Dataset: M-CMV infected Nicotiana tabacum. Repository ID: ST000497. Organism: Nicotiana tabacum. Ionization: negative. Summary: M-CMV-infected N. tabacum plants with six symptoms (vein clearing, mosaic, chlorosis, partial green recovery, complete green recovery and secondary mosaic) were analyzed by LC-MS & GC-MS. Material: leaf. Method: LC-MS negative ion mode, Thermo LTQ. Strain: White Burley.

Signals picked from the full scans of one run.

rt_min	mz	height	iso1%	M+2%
0.77	458.8	1.0e3	-	-
0.77	459.8	7.5e2	-	-
0.77	527.0	7.1e2	-	-
0.78	177.0	3.9e3	-	-
0.78	323.0	3.1e3	-	-
0.78	352.5	1.7e3	-	-
0.78	406.0	8.1e2	-	-
0.78	569.2	6.3e2	-	-
0.78	156.2	5.6e2	-	-
0.78	594.0	5.4e2	-	-
0.78	203.0	4.5e3	-	-
0.78	324.0	2.4e3	-	-
0.78	383.9	2.1e3	-	-
0.78	321.9	2.0e3	-	-
0.78	330.1	9.4e2	-	-
0.78	392.3	7.9e2	-	-
0.78	490.1	6.0e2	-	-
0.78	586.9	5.5e2	-	-
0.79	317.9	1.1e3	-	-
0.79	366.0	1.0e3	-	-
0.79	306.1	9.8e2	-	-
0.79	280.0	9.6e2	-	-
0.80	204.1	3.4e3	-	-
0.80	86.1	2.0e3	-	-
0.80	432.5	6.9e2	-	-
0.80	507.6	4.9e2	-	-
0.80	594.6	4.8e2	-	-
0.82	496.1	1.3e3	-	-
0.82	477.1	1.1e3	-	-
0.82	537.6	9.7e2	48	-
0.82	396.7	7.3e2	-	-
0.82	499.3	6.9e2	-	-
0.82	527.9	6.7e2	-	-
0.82	575.2	5.0e2	-	-
0.82	387.1	4.0e3	-	-
0.82	440.8	3.2e3	-	-
0.82	379.1	2.2e3	-	-
0.82	683.2	1.8e3	-	-
0.82	478.9	1.7e3	-	-
0.82	721.2	1.4e3	-	-
